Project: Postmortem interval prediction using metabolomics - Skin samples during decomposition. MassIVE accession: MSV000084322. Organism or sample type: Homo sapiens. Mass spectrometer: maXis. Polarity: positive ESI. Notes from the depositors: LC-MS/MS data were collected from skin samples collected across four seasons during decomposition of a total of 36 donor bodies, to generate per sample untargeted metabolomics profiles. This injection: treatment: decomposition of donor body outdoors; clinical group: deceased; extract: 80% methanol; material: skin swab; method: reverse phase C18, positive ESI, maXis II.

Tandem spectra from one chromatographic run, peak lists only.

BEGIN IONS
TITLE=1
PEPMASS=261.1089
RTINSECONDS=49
261.1089 100
145.0919 12
203.0276 9
216.0011 9
243.1599 7
215.0283 7
169.0529 7
244.0958 7
242.1085 6
243.1923 6
233.0768 6
136.9524 6
205.0421 5
170.0522 4
END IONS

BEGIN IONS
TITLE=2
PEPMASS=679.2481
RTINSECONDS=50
365.1317 100
337.1007 57
366.1366 21
338.1061 20
338.0733 4
398.9893 4
470.9188 4
489.1536 4
336.9890 4
432.0310 4
END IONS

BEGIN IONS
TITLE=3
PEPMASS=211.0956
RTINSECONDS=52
149.0620 100
105.0351 25
127.1536 12
107.0850 11
123.0487 10
192.0947 10
106.0440 10
175.1457 9
199.0693 8
188.9943 8
156.9145 5
169.0313 5
153.0405 5
END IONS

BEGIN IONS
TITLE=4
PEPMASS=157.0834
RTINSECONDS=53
157.0838 100
148.0526 7
139.0878 7
93.0704 6
113.0504 5
139.1145 4
END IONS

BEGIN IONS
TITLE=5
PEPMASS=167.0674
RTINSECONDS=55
167.0646 100
105.0181 13
162.0015 6
END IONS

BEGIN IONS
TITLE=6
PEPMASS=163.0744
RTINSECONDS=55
105.0366 100
END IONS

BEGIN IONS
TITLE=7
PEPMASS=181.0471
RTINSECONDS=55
181.0452 100
105.0224 16
141.9654 15
139.9773 15
159.9651 14
177.9751 11
137.0644 8
175.0234 8
125.9631 5
END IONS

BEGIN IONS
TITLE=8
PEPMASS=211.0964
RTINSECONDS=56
149.0559 100
211.0934 58
105.0347 41
128.0591 15
195.1243 14
104.9944 13
106.0437 11
195.0827 9
150.0435 9
118.9075 8
109.0340 6
196.1048 6
END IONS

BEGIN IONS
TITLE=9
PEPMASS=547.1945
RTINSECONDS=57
337.1055 100
338.1124 30
233.0791 16
337.0172 8
413.1343 8
234.0867 7
157.0862 6
502.6795 5
511.1242 5
503.2554 5
252.1073 4
END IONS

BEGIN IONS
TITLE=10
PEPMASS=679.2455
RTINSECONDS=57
365.1351 100
337.1038 65
366.1383 22
338.0988 11
365.0424 5
367.1406 4
END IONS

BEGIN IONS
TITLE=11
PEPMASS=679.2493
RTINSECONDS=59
365.1331 100
337.1079 48
366.1386 23
338.1001 15
END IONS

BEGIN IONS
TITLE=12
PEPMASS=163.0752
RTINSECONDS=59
163.0790 100
105.0260 20
103.0390 14
127.0826 13
104.9962 12
123.0429 10
105.8903 5
END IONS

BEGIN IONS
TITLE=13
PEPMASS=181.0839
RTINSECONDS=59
94.0758 100
97.9709 75
176.9803 70
123.9638 69
153.1237 69
105.0741 67
139.0694 55
159.9719 52
135.0599 51
163.0758 51
143.1381 44
131.9625 34
END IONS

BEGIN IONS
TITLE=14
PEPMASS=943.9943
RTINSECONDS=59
944.0049 100
656.8145 8
902.0378 7
593.2469 7
300.8494 6
421.9792 6
751.2739 6
938.7834 6
365.1575 6
289.9330 5
133.0904 5
511.8972 5
602.1375 5
596.9167 5
END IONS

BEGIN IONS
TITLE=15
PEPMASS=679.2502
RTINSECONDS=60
365.1347 100
337.1037 58
366.1378 24
338.1069 12
337.0653 11
END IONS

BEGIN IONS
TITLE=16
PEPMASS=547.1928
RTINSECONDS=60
337.1023 100
233.0881 14
338.1053 14
233.0728 10
365.1393 6
339.1112 6
413.2528 5
259.0383 5
387.1773 4
END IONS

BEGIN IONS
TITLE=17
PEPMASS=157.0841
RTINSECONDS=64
157.0806 100
125.0048 18
97.0643 14
105.0301 14
END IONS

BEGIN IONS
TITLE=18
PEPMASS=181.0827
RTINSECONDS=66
181.0787 100
131.0066 16
159.9501 13
99.0060 11
131.9758 11
159.9922 4
END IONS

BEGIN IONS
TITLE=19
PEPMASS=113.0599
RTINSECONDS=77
113.0606 100
113.0112 28
END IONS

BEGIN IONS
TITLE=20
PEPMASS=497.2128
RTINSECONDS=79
337.1021 100
338.1071 25
337.0031 10
183.0975 5
215.0247 4
END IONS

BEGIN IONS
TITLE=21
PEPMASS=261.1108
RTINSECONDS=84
261.1081 100
243.0293 14
189.1614 8
180.0836 7
143.1097 7
220.8904 6
221.0480 5
END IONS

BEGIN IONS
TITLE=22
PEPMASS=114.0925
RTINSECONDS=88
114.0904 100
114.0685 25
114.5574 3
END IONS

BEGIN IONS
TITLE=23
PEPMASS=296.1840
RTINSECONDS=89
183.0996 100
181.0893 14
239.2404 14
95.0898 10
279.2311 7
211.0682 6
183.0321 6
184.1072 6
275.2414 5
181.0661 5
280.2059 5
255.0195 5
256.0382 5
262.0199 5
END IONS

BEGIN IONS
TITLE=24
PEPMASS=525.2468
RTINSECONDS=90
365.1383 100
337.1060 34
367.1390 17
366.1208 14
289.0603 12
367.0789 11
325.0763 10
371.1867 10
247.0452 10
305.0117 8
183.0761 8
287.0513 7
322.2210 7
225.1077 7
END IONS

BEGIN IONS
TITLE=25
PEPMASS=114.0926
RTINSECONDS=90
114.0917 100
113.0999 8
114.0260 5
END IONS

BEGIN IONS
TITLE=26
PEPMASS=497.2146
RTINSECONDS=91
337.1026 100
338.0943 18
338.1118 17
END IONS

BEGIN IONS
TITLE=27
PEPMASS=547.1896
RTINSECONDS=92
337.1042 100
338.1134 20
233.0776 17
208.9993 7
337.0175 5
338.0390 5
233.0309 4
391.6645 4
319.8314 4
340.2236 4
259.1102 4
END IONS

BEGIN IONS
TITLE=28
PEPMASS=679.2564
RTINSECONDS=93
365.1349 100
337.1067 42
366.1388 23
338.1049 15
367.1381 6
339.1219 5
END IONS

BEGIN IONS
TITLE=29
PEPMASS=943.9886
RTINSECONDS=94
943.9930 100
941.0636 8
495.0783 8
464.1906 8
220.0290 7
441.1017 7
267.0902 5
657.9860 3
769.9825 2
END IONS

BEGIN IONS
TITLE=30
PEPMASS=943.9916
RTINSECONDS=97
248.0030 100
659.1256 94
663.3168 85
450.9950 80
287.0591 75
649.0113 71
370.0408 68
240.9207 63
515.9280 63
697.9677 62
790.5635 62
580.1069 58
497.0351 52
472.8470 51
END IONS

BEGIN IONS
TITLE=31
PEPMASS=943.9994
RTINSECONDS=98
943.9956 100
430.8775 11
892.4882 11
940.9608 11
383.1203 11
365.1400 10
257.1259 10
496.0044 10
555.0060 10
691.1862 9
399.0607 9
526.9600 9
727.0939 9
531.1052 8
END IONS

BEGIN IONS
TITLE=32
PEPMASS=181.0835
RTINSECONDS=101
181.0820 100
156.9675 2
136.1223 2
141.9660 2
137.0575 2
158.9664 2
159.9945 1
END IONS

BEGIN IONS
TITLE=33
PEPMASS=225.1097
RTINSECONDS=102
225.1110 100
121.0628 23
207.1046 11
END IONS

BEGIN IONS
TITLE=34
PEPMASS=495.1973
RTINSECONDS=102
337.1056 100
338.1071 18
338.0756 16
337.0164 9
339.0908 8
311.1076 7
193.0443 7
237.1001 7
261.0479 6
286.0407 6
185.0243 6
229.0664 6
335.1169 5
151.0391 5
END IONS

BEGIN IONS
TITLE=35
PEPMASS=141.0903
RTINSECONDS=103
141.0868 100
113.0988 22
99.0782 18
123.0828 12
113.9595 11
97.0618 11
120.9595 10
123.0163 9
114.0849 3
END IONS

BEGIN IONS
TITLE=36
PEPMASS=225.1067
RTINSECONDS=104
217.0621 100
221.0173 62
124.0877 16
END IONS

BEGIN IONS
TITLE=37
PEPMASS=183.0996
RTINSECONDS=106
183.0969 100
165.0898 10
159.9749 8
159.9349 7
165.0414 7
139.1153 7
93.0651 6
148.9767 6
113.0855 5
148.9611 5
159.9579 5
145.0894 5
141.9311 4
164.1511 4
END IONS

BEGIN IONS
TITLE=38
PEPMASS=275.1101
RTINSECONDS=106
105.0355 100
218.0994 65
198.0424 59
253.1037 52
241.0823 51
253.0674 47
273.1140 43
255.1719 42
254.8891 41
END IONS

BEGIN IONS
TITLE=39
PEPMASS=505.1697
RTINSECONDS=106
505.1724 100
337.0956 60
275.0211 17
365.0522 17
337.1282 15
189.0471 13
207.0321 13
247.0563 13
255.0132 12
461.1698 12
229.0348 10
459.0100 10
322.1441 9
323.0651 9
END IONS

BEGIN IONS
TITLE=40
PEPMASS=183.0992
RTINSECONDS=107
183.0969 100
165.0944 16
141.9646 13
159.9708 11
165.0459 10
139.0815 10
167.0757 9
178.9623 9
96.0913 6
142.0724 5
END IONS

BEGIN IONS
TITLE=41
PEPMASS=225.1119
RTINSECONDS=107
225.1100 100
207.1627 12
181.0956 10
179.0735 8
158.9587 6
END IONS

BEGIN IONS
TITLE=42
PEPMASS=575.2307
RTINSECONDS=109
337.1102 100
365.1408 92
261.1089 23
365.0812 19
233.0749 17
173.0851 13
275.0620 11
441.1173 11
178.9976 10
271.1747 10
273.1101 9
247.0480 9
271.0630 8
321.2355 8
END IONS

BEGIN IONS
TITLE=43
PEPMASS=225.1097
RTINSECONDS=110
225.1100 100
223.0738 13
198.9889 10
193.1313 6
209.1542 5
195.0646 3
END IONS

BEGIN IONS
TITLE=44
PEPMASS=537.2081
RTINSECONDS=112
337.1030 100
338.1149 17
225.0982 12
338.0784 6
303.0830 6
223.0908 6
337.0302 6
535.1920 6
365.1392 6
339.1080 5
115.0807 4
END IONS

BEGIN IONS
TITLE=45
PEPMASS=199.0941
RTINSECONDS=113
199.0915 100
181.0880 30
165.0857 14
165.0666 11
125.0646 10
163.0834 9
105.0284 9
180.0734 9
183.1033 8
139.0629 7
106.0244 7
176.9639 5
END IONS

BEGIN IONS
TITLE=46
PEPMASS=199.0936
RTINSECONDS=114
199.0938 100
181.0759 17
105.0361 10
166.0324 10
165.0764 8
99.0486 6
128.9763 5
115.0776 5
183.0942 4
END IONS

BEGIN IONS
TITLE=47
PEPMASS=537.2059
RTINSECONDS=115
337.1049 100
338.1056 27
225.1118 13
337.0270 5
339.1113 5
339.0702 4
535.1433 4
535.1682 4
END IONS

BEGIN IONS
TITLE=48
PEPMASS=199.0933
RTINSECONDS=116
199.0927 100
181.0862 16
183.1037 11
172.0972 7
183.0714 6
181.0670 5
182.0330 5
165.0483 5
183.0339 4
135.1224 4
173.9746 4
181.0295 3
182.0796 3
150.0508 2
END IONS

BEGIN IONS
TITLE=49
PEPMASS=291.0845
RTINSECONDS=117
139.0398 100
207.0685 39
165.0527 33
123.0479 24
123.0340 22
140.0448 19
124.0560 12
179.0655 11
166.0594 10
161.0643 10
138.9982 8
147.0466 7
163.0487 6
208.0668 5
END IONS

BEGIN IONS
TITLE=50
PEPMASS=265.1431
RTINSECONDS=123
217.1244 100
247.1289 73
204.1009 62
137.0886 61
111.0310 51
175.0270 50
213.1165 50
193.1031 49
135.0724 48
189.1059 46
165.0889 45
203.1021 45
113.0625 44
192.1427 44
END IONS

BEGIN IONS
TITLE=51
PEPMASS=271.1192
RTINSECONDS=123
271.1178 100
123.0352 8
211.0625 7
185.0503 7
147.0402 6
156.0506 6
168.0807 6
157.0993 6
211.1817 6
169.0467 6
131.0702 5
221.0718 5
141.1228 5
228.0896 5
END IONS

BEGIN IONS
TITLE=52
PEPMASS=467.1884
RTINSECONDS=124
467.1895 100
465.1589 9
267.1246 9
169.0502 7
254.0950 5
359.1803 5
291.1465 5
291.0720 5
233.0707 4
307.0616 4
161.1142 4
235.0812 4
268.1287 4
303.0962 4
END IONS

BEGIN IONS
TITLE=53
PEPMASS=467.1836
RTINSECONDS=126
467.1866 100
265.1144 14
267.0994 10
303.1349 9
450.1819 8
258.0563 8
165.0876 8
232.0637 8
311.2564 7
267.1241 7
336.1653 6
448.0311 6
235.0552 6
284.1534 6
END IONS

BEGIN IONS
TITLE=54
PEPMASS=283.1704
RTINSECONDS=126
283.1725 100
133.0868 30
89.0522 17
265.1080 16
241.0150 11
97.1036 10
221.0393 10
179.1048 10
241.1520 10
177.1085 10
165.1617 9
197.1213 9
205.1086 8
111.0785 8
END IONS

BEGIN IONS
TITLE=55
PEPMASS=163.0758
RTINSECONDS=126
163.0730 100
105.0343 41
END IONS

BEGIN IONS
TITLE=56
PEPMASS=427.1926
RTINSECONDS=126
265.1374 100
247.1392 33
225.0753 31
137.0427 23
165.0906 23
169.0532 20
105.0394 19
227.1280 19
253.0763 19
332.1117 18
197.0931 17
225.0365 17
225.0986 17
267.1203 17
END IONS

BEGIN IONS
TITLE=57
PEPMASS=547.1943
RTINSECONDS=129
337.1043 100
233.0757 24
338.1025 19
249.1093 15
283.1467 7
389.1277 7
545.1357 7
365.1296 6
203.0240 6
233.1091 6
137.0525 5
293.0961 5
331.0952 5
123.0508 5
END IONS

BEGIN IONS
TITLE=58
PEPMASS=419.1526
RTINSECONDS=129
419.1585 100
303.0841 52
233.0794 28
303.0420 23
221.0674 19
241.0938 17
259.0363 16
233.0274 15
261.0998 15
304.0966 15
185.0706 15
223.0953 15
387.0028 14
197.0435 13
END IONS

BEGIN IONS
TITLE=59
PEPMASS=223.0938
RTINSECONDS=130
223.0923 100
161.0931 14
107.0522 12
97.9751 9
172.9370 9
205.1224 8
98.9809 7
195.1125 7
181.0861 6
220.0518 5
END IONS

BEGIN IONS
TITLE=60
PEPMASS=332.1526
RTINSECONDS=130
149.0602 100
167.0732 68
137.0592 16
137.0388 15
150.0585 14
105.0360 14
177.0434 13
215.0222 13
227.0871 11
195.1001 10
245.0721 9
240.0674 9
122.0388 9
215.0807 9
END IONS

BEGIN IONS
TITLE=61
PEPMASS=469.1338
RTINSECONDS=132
251.1245 100
241.1423 32
241.1017 28
283.1121 27
311.0596 27
165.0351 24
251.1658 22
267.0809 21
256.1291 21
275.0623 20
251.0242 19
261.1147 19
291.0205 18
299.1535 18
END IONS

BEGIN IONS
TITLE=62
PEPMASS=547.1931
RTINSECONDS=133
337.1035 100
365.1423 16
233.0828 15
338.1157 12
261.0739 10
249.0933 9
338.0811 9
231.1014 9
207.0988 8
502.2308 8
147.0758 8
367.1389 7
523.3001 7
150.9792 7
END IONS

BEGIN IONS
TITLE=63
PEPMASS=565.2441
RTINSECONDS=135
251.1243 100
365.1329 50
337.1001 38
253.1428 13
338.0936 11
252.1362 10
366.1379 9
385.1760 8
167.0719 8
222.0772 7
401.1583 6
241.0255 6
348.0625 6
167.1010 6
END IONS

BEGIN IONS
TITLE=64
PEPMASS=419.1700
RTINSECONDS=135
233.0820 100
257.1375 42
209.0697 41
221.0798 40
223.0933 32
180.9949 30
167.0671 21
234.0846 21
383.2286 19
250.1044 19
143.1144 19
185.0748 19
222.0855 19
232.0690 17
END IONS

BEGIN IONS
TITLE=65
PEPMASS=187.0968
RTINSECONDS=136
187.0939 100
169.0849 65
151.0787 30
123.0834 23
123.0694 13
141.0947 13
124.0787 12
101.0246 11
95.0858 9
170.0797 8
81.0643 7
169.0277 7
171.0794 7
105.0550 6
END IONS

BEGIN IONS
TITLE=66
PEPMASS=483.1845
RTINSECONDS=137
483.1859 100
481.1707 87
252.1378 14
267.1114 7
266.1045 6
241.1415 6
283.1649 6
383.1597 6
251.1161 6
298.1393 6
209.0758 5
252.1154 5
349.1262 5
277.0597 5
END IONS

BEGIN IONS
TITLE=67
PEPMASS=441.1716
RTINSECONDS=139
441.1700 100
251.1236 16
241.1317 16
439.1372 11
283.1200 10
185.0825 9
203.0552 9
185.0411 9
414.1109 9
381.1435 8
233.0744 8
239.0602 7
274.1187 7
217.0473 7
END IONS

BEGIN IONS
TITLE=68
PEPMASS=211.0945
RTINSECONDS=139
149.0606 100
211.0913 90
169.1230 23
153.0945 22
109.1035 18
99.0451 18
95.0514 17
105.0378 15
96.0663 13
78.9304 11
195.0956 11
109.0599 10
151.1113 10
125.0517 9
END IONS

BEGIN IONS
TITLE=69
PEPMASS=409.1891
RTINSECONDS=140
409.1845 100
391.1934 16
181.0490 3
97.0273 3
135.0713 3
233.0650 3
193.0708 3
392.1978 3
237.0872 3
229.0965 3
238.1046 2
141.1249 2
239.1000 2
252.1154 2
END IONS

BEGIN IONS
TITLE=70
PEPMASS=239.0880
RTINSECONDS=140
239.0857 100
163.0765 44
105.0365 13
223.1367 11
117.0941 9
154.0561 8
165.0919 8
181.0897 7
164.0838 6
237.1020 6
97.1001 6
149.0928 6
93.0028 6
169.0491 5
END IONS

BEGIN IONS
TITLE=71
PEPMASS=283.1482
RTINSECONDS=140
283.1507 100
265.1414 23
281.1307 20
121.0270 16
249.1462 15
265.1115 15
171.1345 14
265.2553 13
167.0693 12
265.0654 11
187.1048 11
135.0447 11
97.0374 10
161.0619 10
END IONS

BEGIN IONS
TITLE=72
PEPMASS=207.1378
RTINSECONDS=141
207.1342 100
189.1268 28
167.0745 19
205.0013 19
105.0346 18
151.0775 17
85.0309 15
147.0557 14
106.0300 13
149.1017 13
179.0038 13
169.0592 12
106.0775 12
190.1652 12
END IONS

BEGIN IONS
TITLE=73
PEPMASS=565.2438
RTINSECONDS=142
251.1266 100
252.1284 23
337.1050 18
385.1581 10
365.1327 7
401.1643 5
251.0513 5
338.0964 5
323.1478 5
267.1136 5
249.1056 4
336.0999 4
167.0645 4
253.1360 4
END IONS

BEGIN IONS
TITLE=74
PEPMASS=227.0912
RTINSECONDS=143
227.0876 100
181.0504 51
155.0676 36
209.0795 13
140.0452 11
113.0533 8
211.1361 7
209.1460 7
182.0580 6
97.0647 6
182.0282 5
173.0724 5
177.0551 5
211.0551 5
END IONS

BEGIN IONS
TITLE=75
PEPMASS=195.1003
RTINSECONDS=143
195.0974 100
172.9770 10
109.0657 9
90.0518 8
END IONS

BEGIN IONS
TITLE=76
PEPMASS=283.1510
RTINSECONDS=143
283.1494 100
281.1361 26
209.1199 9
265.1394 9
247.2310 9
167.1025 8
267.1332 7
223.1910 6
199.1672 6
163.0812 6
241.0079 6
247.1200 6
267.1634 6
181.0864 5
END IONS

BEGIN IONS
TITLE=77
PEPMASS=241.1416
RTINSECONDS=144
241.1410 100
223.1300 20
97.0660 10
201.1823 9
181.0642 7
207.1280 6
165.1341 6
81.0743 6
127.0797 6
156.1189 5
183.1015 5
181.0938 5
205.0856 5
207.1030 5
END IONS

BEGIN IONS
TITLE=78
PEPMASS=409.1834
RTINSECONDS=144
409.1850 100
407.1950 8
209.0698 7
391.1995 5
188.0927 5
221.0231 4
407.1511 4
227.1705 4
148.1045 3
349.1476 3
182.0624 3
365.1459 3
239.1548 3
261.0641 3
END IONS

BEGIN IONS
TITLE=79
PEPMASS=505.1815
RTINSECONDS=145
199.1000 100
307.1135 91
145.0531 77
289.1071 71
181.0857 71
265.1143 50
274.0736 36
261.0895 35
261.1022 35
163.0603 34
247.0956 32
199.0782 28
211.0971 28
103.0454 27
END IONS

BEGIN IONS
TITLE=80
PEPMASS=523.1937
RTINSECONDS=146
337.1052 100
338.1073 18
337.0285 10
283.1430 6
END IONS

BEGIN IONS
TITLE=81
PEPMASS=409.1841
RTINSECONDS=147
407.1915 100
268.0821 40
106.0284 26
340.2280 19
209.0488 15
250.0748 14
223.0860 14
237.0949 13
307.1059 13
235.0908 12
224.1020 12
99.0447 12
253.1026 12
239.1335 11
END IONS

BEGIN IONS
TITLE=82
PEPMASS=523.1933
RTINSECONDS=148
337.1046 100
283.1486 28
338.1085 13
365.1381 12
293.1554 11
251.1234 11
283.1152 11
203.0840 10
85.0232 10
284.0919 10
265.1430 9
207.0524 9
163.0637 8
257.0746 8
END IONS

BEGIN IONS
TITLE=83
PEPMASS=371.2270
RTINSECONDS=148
369.1516 100
133.0847 91
89.0573 73
137.0674 69
177.0779 68
195.0948 53
183.1023 49
123.0413 48
133.0551 48
177.1108 48
262.1028 46
289.0809 43
267.9356 40
155.0030 39
END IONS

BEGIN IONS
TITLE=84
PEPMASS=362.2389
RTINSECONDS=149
362.2401 100
163.0701 16
162.0629 4
178.0394 4
246.0789 3
299.2565 3
193.0275 3
247.1072 3
263.0744 3
238.0629 3
195.0703 3
175.0931 3
308.0634 3
345.1443 2
END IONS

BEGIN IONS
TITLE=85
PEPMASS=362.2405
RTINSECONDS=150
362.2392 100
163.0747 54
105.0354 45
162.0663 35
165.0530 25
164.0772 20
99.0476 18
195.0893 16
208.1044 16
247.0978 16
161.0338 14
345.1430 14
193.0517 13
328.1673 13
END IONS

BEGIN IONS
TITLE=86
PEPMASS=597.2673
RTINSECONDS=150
283.1497 100
337.1000 51
281.1354 46
284.1538 20
338.1083 11
282.1398 8
265.1422 8
365.1470 8
341.1577 6
284.1186 5
338.0637 5
251.0134 5
337.1571 5
251.0898 4
END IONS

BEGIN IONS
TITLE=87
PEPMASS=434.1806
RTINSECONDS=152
303.0843 100
233.0744 53
151.0371 39
234.0764 38
291.1161 29
304.0757 27
284.1000 25
239.0708 24
290.1103 22
152.0133 22
167.0376 20
152.0349 20
272.0745 20
305.1003 20
END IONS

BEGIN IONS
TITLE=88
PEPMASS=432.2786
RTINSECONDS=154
415.2472 100
432.2740 50
177.1143 28
416.2623 23
133.0806 15
415.1582 10
253.1464 9
233.0778 8
221.1101 7
371.2286 7
386.1407 6
303.0591 6
418.2644 6
221.1315 6
END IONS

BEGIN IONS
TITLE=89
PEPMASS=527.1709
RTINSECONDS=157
527.1716 100
281.1300 22
317.0844 22
283.1452 19
525.1586 16
271.1157 14
268.1665 9
395.1229 9
233.0634 8
281.0927 8
267.1096 8
175.0697 7
305.0681 7
309.1442 6
END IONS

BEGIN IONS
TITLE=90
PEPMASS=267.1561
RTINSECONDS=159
249.1111 100
249.0737 31
249.1473 31
219.1001 22
231.1313 22
265.1314 13
165.0496 11
153.0989 11
175.1460 11
189.0679 10
175.1022 10
209.0835 10
213.2088 9
121.0644 9
END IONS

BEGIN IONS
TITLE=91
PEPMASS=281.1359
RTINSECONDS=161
281.1325 100
265.1516 10
263.1304 7
196.0785 7
265.2416 7
145.0724 7
168.8952 6
217.0056 6
175.0784 6
279.0768 6
123.1156 5
95.0799 5
163.0764 5
167.0617 5
END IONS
